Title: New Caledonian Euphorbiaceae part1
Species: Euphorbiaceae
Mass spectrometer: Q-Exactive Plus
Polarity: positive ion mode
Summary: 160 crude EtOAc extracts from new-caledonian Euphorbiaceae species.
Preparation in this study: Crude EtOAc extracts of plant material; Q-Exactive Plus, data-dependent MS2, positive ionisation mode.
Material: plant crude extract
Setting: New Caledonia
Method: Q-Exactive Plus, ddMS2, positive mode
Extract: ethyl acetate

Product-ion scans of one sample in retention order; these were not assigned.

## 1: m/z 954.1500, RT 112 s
342.9896 (20), 359.9925 (7), 360.9997 (11), 378.0031 (8), 379.0100 (7), 402.0028 (7), 439.0111 (11), 476.9906 (11), 495.0012 (100), 496.0047 (16), 566.0294 (7), 584.0408 (13), 594.0222 (7), 612.0350 (7)

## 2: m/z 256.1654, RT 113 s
69.0705 (19), 110.0716 (5), 128.0819 (16), 170.0923 (100), 171.0962 (4), 188.1028 (59), 256.1654 (16)

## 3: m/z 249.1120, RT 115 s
129.0698 (22), 131.0855 (35), 143.0853 (9), 157.0648 (17), 159.0804 (72), 161.0960 (22), 171.0802 (16), 187.0753 (54), 189.0908 (29), 199.0752 (9), 204.0780 (33), 216.0778 (13), 231.1013 (23), 249.1120 (100)

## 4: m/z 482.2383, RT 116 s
105.0702 (5), 133.0648 (6), 149.0598 (5), 151.0752 (5), 163.0390 (4), 165.0911 (6), 167.0702 (12), 177.0546 (8), 179.0704 (4), 193.0859 (100), 194.0893 (8), 211.0964 (78), 212.0999 (7)

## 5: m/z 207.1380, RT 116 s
81.0703 (7), 85.0289 (100), 107.0858 (8), 109.1014 (22), 121.1013 (14), 123.0806 (8), 123.1169 (82), 125.0598 (11), 147.1168 (14), 149.0960 (28), 151.0752 (9), 184.9695 (7), 189.1273 (19), 207.1379 (41)

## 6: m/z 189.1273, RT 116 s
105.0700 (6), 119.0857 (15), 131.0854 (5), 143.0852 (6), 145.1011 (19), 147.0804 (8), 147.1169 (25), 156.0932 (26), 159.1167 (15), 161.1323 (6), 171.1167 (70), 172.1204 (6), 174.1037 (9), 189.1273 (100)

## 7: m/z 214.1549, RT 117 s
58.0658 (11), 60.0563 (7), 69.0705 (44), 84.0813 (7), 100.0873 (99), 107.0494 (6), 114.0915 (7), 128.0820 (20), 128.1183 (6), 146.0923 (20), 167.0702 (10), 168.1495 (100), 169.1534 (7), 214.1547 (10)

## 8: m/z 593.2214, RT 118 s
95.0106 (4), 113.0209 (9), 137.0595 (9), 185.0421 (9), 193.0860 (4), 201.0371 (12), 202.0601 (8), 203.0524 (74), 211.0963 (4), 219.0628 (8), 234.0860 (100), 235.0933 (19), 383.1443 (15), 593.2192 (23)

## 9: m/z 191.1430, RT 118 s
95.0496 (11), 95.0859 (15), 107.0858 (31), 121.0649 (14), 121.1013 (31), 131.0856 (13), 133.1013 (14), 135.0803 (17), 147.1166 (14), 149.0961 (57), 149.1325 (13), 173.1325 (27), 176.1182 (14), 191.1429 (100)

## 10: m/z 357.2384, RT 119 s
85.0652 (25), 96.0812 (10), 113.0599 (15), 114.0916 (100), 132.1019 (10), 190.1230 (6), 208.1332 (22), 227.1754 (7), 228.1593 (20), 245.1858 (7)

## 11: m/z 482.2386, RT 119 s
105.0702 (5), 133.0648 (6), 151.0751 (6), 163.0391 (4), 165.0909 (7), 167.0701 (11), 177.0545 (8), 179.0704 (5), 193.0859 (100), 194.0891 (8), 209.0809 (4), 211.0964 (83), 212.1001 (7)

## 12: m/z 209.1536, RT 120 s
83.0496 (19), 97.1015 (23), 107.0857 (36), 121.1012 (28), 125.0961 (100), 135.0803 (19), 149.0960 (48), 149.1324 (24), 151.1116 (48), 153.0908 (24), 163.1480 (24), 191.1428 (37), 203.9383 (32), 209.1533 (54)

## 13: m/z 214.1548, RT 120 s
58.0659 (10), 69.0705 (41), 88.0763 (9), 100.0873 (88), 107.0493 (9), 114.0916 (8), 128.0818 (17), 146.0924 (16), 147.0803 (9), 168.1495 (100), 169.0647 (20), 187.0749 (9), 197.0598 (29), 214.1549 (8)

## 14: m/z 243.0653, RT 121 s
149.0233 (96), 150.0266 (7), 215.0702 (100), 216.0735 (11), 243.0650 (10)

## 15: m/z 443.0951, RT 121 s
155.0309 (7), 175.0006 (23), 208.0944 (6), 243.8888 (5), 311.0521 (30), 321.1786 (20), 443.0942 (100)

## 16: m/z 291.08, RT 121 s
107.0494 (54), 108.0527 (42), 149.0233 (61), 150.0266 (64), 151.0280 (13), 153.0182 (76), 154.0215 (70), 155.0227 (17), 167.0338 (11), 168.0372 (11), 215.0702 (23), 216.0736 (100), 217.0760 (23), 244.0684 (31)

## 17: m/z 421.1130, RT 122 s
61.0290 (11), 73.0290 (100), 107.0495 (66), 149.0234 (32), 153.0182 (67), 165.0184 (14), 195.0294 (21), 215.0708 (40), 219.0291 (11), 231.0293 (12), 243.0654 (67), 249.0399 (12), 271.0604 (21), 289.0712 (9)

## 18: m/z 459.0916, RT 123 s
52.9399 (4), 136.1259 (5), 155.0315 (18), 160.1963 (5), 175.0008 (7), 229.7589 (5), 327.0475 (27), 356.8819 (5), 459.0900 (100)

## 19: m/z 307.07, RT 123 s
123.0442 (57), 124.0476 (44), 149.0234 (70), 150.0267 (69), 153.0182 (81), 154.0216 (69), 155.0228 (14), 167.0339 (15), 168.0373 (17), 231.0652 (23), 232.0686 (100), 233.0706 (19), 242.0528 (12), 260.0634 (36)

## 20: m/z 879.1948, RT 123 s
155.0318 (4), 311.0527 (8), 443.0949 (100), 444.0982 (12), 459.0899 (29)

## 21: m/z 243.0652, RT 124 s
149.0233 (92), 150.0266 (6), 215.0702 (100), 216.0733 (11), 243.0647 (11)

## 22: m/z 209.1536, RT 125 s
69.0341 (10), 95.0496 (11), 107.0858 (13), 109.0650 (14), 121.0651 (10), 121.1014 (15), 123.0805 (11), 125.0963 (13), 149.0596 (13), 149.0960 (14), 149.1327 (10), 165.1274 (100), 203.9383 (26), 209.1537 (21)

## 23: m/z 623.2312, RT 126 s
113.0210 (4), 185.0419 (10), 193.0859 (5), 201.0372 (8), 203.0524 (24), 211.0964 (6), 219.0623 (6), 232.0707 (14), 233.0781 (11), 234.0860 (100), 235.0927 (16), 413.1570 (29), 414.1598 (4), 623.2330 (7)

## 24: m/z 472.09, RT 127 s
65.0440 (5), 114.0915 (50), 185.0420 (100), 186.0450 (16), 209.1642 (6), 227.1746 (7), 228.1590 (21), 245.1857 (6), 308.0288 (99), 309.0343 (57), 310.0403 (10), 341.2422 (7), 371.0332 (5), 472.0930 (17)

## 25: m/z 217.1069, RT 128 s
55.0549 (10), 83.0496 (18), 87.0444 (5), 89.0238 (4), 89.0601 (9), 101.0600 (14), 111.0443 (65), 127.0755 (7), 129.0546 (8), 155.0701 (100), 156.0735 (7), 173.0808 (37), 217.1069 (21)

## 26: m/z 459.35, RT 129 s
114.0916 (100), 115.0947 (4), 228.1595 (34), 245.1864 (11), 297.0756 (4), 327.0479 (5), 341.2431 (19)

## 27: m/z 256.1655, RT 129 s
69.0705 (18), 114.0664 (100), 130.0612 (19), 156.0768 (77), 170.0923 (11)

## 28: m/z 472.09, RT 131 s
114.0916 (16), 115.0950 (5), 185.0420 (43), 186.0462 (6), 228.1591 (9), 308.0290 (100), 309.0344 (74), 310.0395 (20), 347.0341 (13), 371.0338 (17), 383.0331 (6), 397.0516 (9), 425.0450 (6), 472.0937 (15)

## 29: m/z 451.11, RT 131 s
85.0288 (13), 97.0288 (4), 287.0548 (47), 288.0581 (100), 289.0603 (24)

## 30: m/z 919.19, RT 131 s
185.0420 (34), 308.0287 (33), 309.0365 (66), 310.0402 (6), 471.0893 (100), 472.0923 (12), 595.0750 (10), 610.0195 (15), 611.0235 (10)

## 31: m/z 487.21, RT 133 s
335.0946 (20), 336.0982 (2), 355.1723 (4), 377.0182 (4), 487.2148 (100)

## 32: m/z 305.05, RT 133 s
123.0442 (41), 137.0232 (11), 149.0232 (62), 153.0181 (100), 154.0214 (13), 165.0180 (12), 166.0214 (13), 167.0339 (18), 195.0285 (13), 230.0528 (25), 231.0654 (50), 258.0475 (27), 259.0603 (18), 286.0418 (16)

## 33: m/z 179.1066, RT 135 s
91.0547 (4), 93.0703 (12), 105.0702 (8), 107.0859 (30), 119.0858 (5), 121.0651 (5), 133.1013 (54), 134.1046 (3), 134.9561 (4), 135.1169 (3), 150.9511 (3), 151.1118 (3), 161.0961 (26), 179.1067 (100)

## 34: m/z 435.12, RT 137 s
271.0600 (48), 272.0633 (100), 273.0655 (25)

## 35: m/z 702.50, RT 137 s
64.2019 (2), 702.4961 (100)

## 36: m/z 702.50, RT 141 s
114.0916 (4), 165.0183 (1), 183.0290 (1), 209.1652 (1), 228.1598 (1), 702.4965 (100)

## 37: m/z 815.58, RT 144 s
64.0075 (4), 64.0113 (3), 371.7031 (1), 444.4866 (1), 781.4919 (1), 815.5816 (100)

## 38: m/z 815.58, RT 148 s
229.7571 (1), 504.0260 (1), 796.6993 (1), 815.5806 (100)

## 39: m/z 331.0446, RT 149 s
271.0236 (14), 299.0185 (100), 300.0227 (11), 316.0212 (50), 317.0245 (5), 331.0446 (56)

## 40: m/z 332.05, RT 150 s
271.0234 (19), 272.0266 (5), 299.0183 (100), 300.0219 (41), 316.0210 (54), 317.0244 (19), 332.0477 (23)

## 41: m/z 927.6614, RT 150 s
927.6611 (100)

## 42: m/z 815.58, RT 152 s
114.0914 (1), 537.0134 (1), 704.8063 (1), 734.4133 (1), 815.5797 (100)

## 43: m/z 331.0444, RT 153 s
114.0915 (15), 115.0948 (6), 271.0235 (15), 299.0185 (100), 300.0229 (12), 316.0210 (50), 317.0263 (5), 331.0445 (58)

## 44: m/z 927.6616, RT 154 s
96.7668 (1), 927.6613 (100)

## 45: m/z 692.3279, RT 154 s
149.0595 (12), 167.0701 (100), 168.0729 (5), 177.0544 (14), 181.0857 (22), 193.0857 (12), 209.0808 (12), 211.0961 (28)

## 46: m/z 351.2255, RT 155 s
96.0803 (1), 99.9625 (1), 114.0914 (16), 220.1319 (1), 228.1607 (1), 276.8744 (1), 351.2250 (100)

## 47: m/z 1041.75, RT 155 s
1040.7454 (85), 1041.7477 (100)

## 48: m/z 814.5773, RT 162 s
86.0176 (1), 146.1126 (1), 190.1532 (1), 230.9972 (1), 344.0465 (1), 814.5765 (100)

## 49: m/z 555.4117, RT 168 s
96.0809 (5), 114.0913 (100), 209.1644 (9), 227.1747 (9), 228.1589 (36), 245.1856 (8), 322.2484 (5), 340.2583 (5), 341.2419 (17), 358.2691 (9), 454.3301 (4)

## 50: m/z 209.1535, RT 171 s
69.0339 (8), 81.0338 (10), 95.0494 (6), 107.0857 (7), 109.0650 (8), 121.1011 (12), 123.0805 (8), 149.0958 (8), 151.1115 (6), 165.1271 (100), 166.1306 (7), 185.9271 (7), 203.9382 (19), 209.1532 (17)

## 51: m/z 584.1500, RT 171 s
151.0387 (19), 271.0596 (100), 272.0628 (28)

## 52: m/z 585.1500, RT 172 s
151.0387 (25), 152.0418 (8), 271.0595 (99), 272.0628 (100), 273.0655 (21)

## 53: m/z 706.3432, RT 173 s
149.0594 (13), 167.0699 (100), 168.0734 (5), 177.0542 (12), 181.0855 (23), 193.0856 (11), 209.0804 (16), 211.0960 (29)

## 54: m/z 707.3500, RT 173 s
149.0594 (14), 167.0700 (100), 168.0733 (12), 177.0543 (13), 181.0856 (24), 193.0856 (11), 209.0804 (14), 211.0961 (29), 212.0996 (4)

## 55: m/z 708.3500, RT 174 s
149.0594 (13), 150.0628 (6), 167.0700 (100), 168.0734 (40), 177.0545 (12), 178.0589 (6), 181.0856 (22), 182.0890 (10), 193.0855 (11), 194.0893 (6), 209.0804 (15), 210.0837 (9), 211.0966 (24), 212.0996 (11)

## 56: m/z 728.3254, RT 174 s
189.0520 (54), 219.0617 (4), 233.0779 (100), 234.0855 (89), 235.0924 (10), 247.0939 (70), 276.1205 (6), 306.1312 (17), 413.1596 (4), 429.1519 (4), 444.1728 (16), 445.1812 (29), 486.2070 (18), 500.2249 (68)

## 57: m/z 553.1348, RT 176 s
114.0915 (12), 121.0285 (13), 271.0596 (100), 272.0637 (10)

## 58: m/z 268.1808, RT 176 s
74.0969 (100), 175.1227 (11), 195.0914 (43), 268.1804 (14)

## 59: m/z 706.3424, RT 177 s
149.0594 (13), 167.0698 (100), 168.0732 (5), 177.0541 (13), 181.0855 (25), 193.0857 (13), 209.0802 (18), 211.0958 (29)

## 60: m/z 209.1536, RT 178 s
57.0706 (7), 95.0858 (8), 107.0858 (12), 109.0650 (100), 109.1014 (12), 121.1013 (7), 123.0804 (13), 135.0804 (23), 149.1323 (8), 151.1117 (34), 173.1323 (10), 191.1430 (39), 203.9381 (16), 209.1535 (13)

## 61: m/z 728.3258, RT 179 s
189.0520 (49), 233.0784 (95), 234.0860 (100), 235.0920 (6), 247.0941 (74), 276.1202 (10), 306.1307 (22), 429.1518 (6), 444.1752 (20), 445.1832 (61), 446.1850 (10), 486.2107 (31), 500.2254 (97), 501.2278 (11)

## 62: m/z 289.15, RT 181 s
94.0655 (10), 195.0916 (100), 196.0950 (21), 289.1524 (21)

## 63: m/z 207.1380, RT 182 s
69.0340 (32), 71.0497 (50), 109.0649 (22), 119.0856 (16), 121.0648 (39), 121.1012 (19), 123.0804 (24), 133.0647 (29), 137.0958 (71), 149.0958 (20), 163.1115 (100), 165.1270 (17), 184.9691 (35), 207.1373 (27)

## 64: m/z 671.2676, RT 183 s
114.0911 (5), 189.0521 (59), 202.0599 (4), 216.0760 (11), 232.0701 (18), 233.0780 (100), 234.0852 (43), 247.0938 (61), 413.1562 (5), 429.1512 (45), 443.1669 (88), 444.1729 (26), 457.1799 (7), 459.1653 (5)

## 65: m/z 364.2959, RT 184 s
60.0562 (100), 69.0703 (6), 72.0562 (12), 81.0703 (39), 93.0702 (54), 95.0859 (6), 107.0856 (26), 114.0914 (6), 135.1170 (35), 194.1647 (66), 212.1755 (17), 328.2734 (20), 346.2842 (26), 364.2946 (19)

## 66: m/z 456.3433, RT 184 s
114.0914 (100), 115.0946 (4), 132.1015 (4), 209.1652 (6), 227.1753 (12), 228.1588 (34), 245.1856 (11), 341.2418 (11), 358.2689 (4)

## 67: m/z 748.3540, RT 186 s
149.0596 (14), 167.0699 (100), 168.0735 (5), 177.0545 (11), 181.0854 (24), 193.0855 (14), 209.0802 (12), 211.0963 (27)

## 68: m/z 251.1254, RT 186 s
54.0151 (5), 57.0705 (6), 69.0705 (8), 73.0473 (9), 81.1137 (5), 91.0578 (12), 107.0856 (9), 109.1011 (7), 121.1013 (6), 191.1791 (8), 204.9283 (10), 251.1243 (100)

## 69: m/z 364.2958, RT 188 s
60.0562 (100), 72.0562 (8), 79.0546 (8), 81.0704 (13), 93.0702 (56), 97.0650 (8), 107.0856 (40), 109.1012 (13), 135.1168 (25), 194.1649 (46), 212.1753 (20), 286.0478 (9), 346.2855 (9), 364.2955 (18)

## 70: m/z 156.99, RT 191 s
53.9397 (6), 72.9375 (5), 74.9380 (26), 78.9974 (9), 92.9483 (8), 97.0078 (29), 106.9921 (64), 110.0714 (5), 113.9637 (4), 115.9641 (86), 125.0024 (100), 126.9553 (8), 133.9503 (4), 133.9745 (21)

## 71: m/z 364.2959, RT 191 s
60.0562 (100), 72.0560 (6), 81.0701 (11), 85.0650 (18), 93.0702 (40), 95.0858 (7), 107.0857 (31), 109.1014 (5), 114.0911 (6), 135.1162 (20), 194.1649 (21), 212.1753 (32), 346.2844 (18), 364.2951 (51)

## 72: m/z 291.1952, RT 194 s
81.0703 (20), 93.0702 (10), 95.0858 (22), 105.0698 (10), 107.0855 (31), 109.0647 (33), 109.1014 (11), 119.0857 (9), 121.1012 (45), 125.0960 (18), 149.0959 (22), 167.1064 (100), 191.1060 (10), 233.1535 (18)

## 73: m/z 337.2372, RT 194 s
81.0702 (21), 93.0702 (17), 95.0858 (30), 107.0858 (38), 109.1015 (23), 119.0853 (18), 121.1011 (31), 123.1167 (18), 135.0803 (100), 135.1165 (26), 147.1169 (30), 149.0957 (21), 153.0907 (17), 337.2360 (35)

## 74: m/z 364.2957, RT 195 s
60.0562 (100), 72.0561 (10), 79.0545 (8), 81.0702 (8), 85.0650 (9), 93.0701 (43), 95.0859 (7), 97.0650 (6), 107.0856 (38), 109.1011 (6), 135.1167 (10), 194.1654 (8), 212.1754 (25), 364.2947 (17)

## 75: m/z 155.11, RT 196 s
72.9376 (53), 90.9480 (17), 95.0858 (6), 113.9638 (100), 131.9742 (34)

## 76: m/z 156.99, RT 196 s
53.9398 (6), 72.9376 (4), 74.9380 (24), 78.9974 (11), 92.9484 (9), 97.0079 (28), 106.9921 (60), 110.0714 (5), 113.9639 (5), 115.9642 (79), 125.0025 (100), 126.9554 (9), 133.9745 (20)

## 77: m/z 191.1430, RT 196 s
64.0675 (40), 71.0497 (50), 105.0700 (26), 107.0857 (97), 109.1013 (99), 121.1011 (83), 131.0855 (58), 133.1010 (53), 135.0804 (30), 145.1009 (23), 147.1166 (45), 149.1318 (27), 173.1323 (65), 191.1428 (100)

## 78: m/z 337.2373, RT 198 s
81.0701 (18), 93.0703 (20), 95.0858 (33), 107.0857 (33), 109.1010 (20), 121.1011 (27), 123.1166 (17), 133.1008 (17), 135.0802 (100), 135.1164 (23), 147.1165 (36), 149.0955 (21), 153.0906 (18), 337.2369 (37)

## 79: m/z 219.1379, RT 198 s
81.0701 (17), 105.0701 (17), 119.0856 (14), 131.0854 (18), 134.9561 (18), 145.1009 (16), 150.9508 (15), 157.1009 (35), 159.1165 (100), 161.0959 (14), 173.1322 (17), 183.1168 (19), 192.9617 (13), 219.1376 (30)

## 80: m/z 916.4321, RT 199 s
149.0595 (13), 153.0907 (5), 167.0699 (100), 168.0736 (4), 177.0540 (13), 181.0854 (14), 193.0858 (17), 209.0806 (20), 211.0962 (13)

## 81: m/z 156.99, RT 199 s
53.9397 (6), 74.9380 (23), 78.9974 (10), 92.9483 (8), 97.0078 (27), 106.9920 (58), 110.0714 (4), 113.9636 (4), 115.9641 (73), 125.0024 (100), 126.9552 (7), 133.9500 (4), 133.9744 (16)

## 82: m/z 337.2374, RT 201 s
81.0703 (33), 95.0858 (32), 107.0858 (35), 109.1014 (26), 121.1010 (42), 123.1167 (23), 135.0802 (100), 135.1166 (33), 137.0961 (13), 139.0751 (20), 147.1167 (34), 149.0959 (22), 161.0954 (20), 337.2356 (24)

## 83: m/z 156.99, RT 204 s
53.9398 (7), 72.9376 (5), 74.9380 (22), 78.9975 (10), 92.9483 (9), 97.0079 (30), 106.9921 (64), 110.0714 (6), 113.9637 (4), 115.9641 (84), 125.0025 (100), 126.9553 (8), 133.9501 (5), 133.9744 (20)

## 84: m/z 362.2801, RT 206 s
60.0562 (75), 69.0339 (43), 81.0702 (41), 93.0702 (65), 107.0856 (58), 109.0649 (43), 109.1015 (17), 114.0913 (11), 123.1165 (26), 133.1009 (21), 151.1114 (100), 210.1596 (33), 344.2697 (22), 362.2785 (58)

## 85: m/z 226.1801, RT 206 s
55.0548 (23), 57.0705 (23), 67.0547 (22), 69.0704 (33), 81.0703 (67), 83.0859 (71), 93.0701 (23), 95.0858 (48), 97.1015 (49), 107.0857 (44), 121.1012 (40), 163.1478 (63), 180.1744 (100), 226.1794 (36)

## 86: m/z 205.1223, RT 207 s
93.0701 (9), 105.0701 (12), 109.0649 (7), 117.0699 (6), 119.0855 (22), 121.1010 (20), 135.1166 (6), 145.1010 (100), 146.1047 (7), 147.0802 (68), 148.0833 (7), 163.1114 (50), 187.1114 (13), 205.1220 (12)

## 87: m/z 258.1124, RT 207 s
134.0598 (10), 160.0753 (13), 162.0547 (16), 174.0910 (14), 174.1276 (24), 184.1118 (21), 188.0706 (10), 202.0859 (16), 202.1223 (42), 212.1066 (28), 229.1329 (28), 230.1171 (94), 231.1202 (12), 258.1116 (100)

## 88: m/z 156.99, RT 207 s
53.9397 (6), 74.9380 (25), 78.9974 (10), 92.9483 (10), 97.0078 (29), 106.9921 (63), 110.0713 (5), 115.9641 (85), 125.0024 (100), 126.9553 (9), 133.9500 (4), 133.9744 (19)

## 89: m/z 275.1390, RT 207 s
69.0704 (11), 81.0700 (10), 119.0853 (11), 133.1009 (14), 136.0755 (21), 140.0704 (100), 147.1168 (10), 188.0709 (11), 202.0860 (16), 202.1220 (13), 226.8935 (12), 229.1331 (41), 230.1173 (42), 258.1120 (68)

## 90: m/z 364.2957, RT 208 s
60.0562 (5), 81.0702 (9), 93.0699 (15), 107.0858 (16), 109.1012 (4), 153.1270 (8), 212.1753 (100), 213.1788 (10), 364.2952 (48)

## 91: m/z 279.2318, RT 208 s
55.0549 (13), 67.0547 (63), 69.0703 (29), 79.0546 (17), 81.0703 (100), 83.0857 (13), 93.0702 (28), 95.0858 (95), 107.0858 (24), 109.1013 (54), 121.1012 (27), 123.1168 (22), 135.1166 (23), 149.0233 (38)
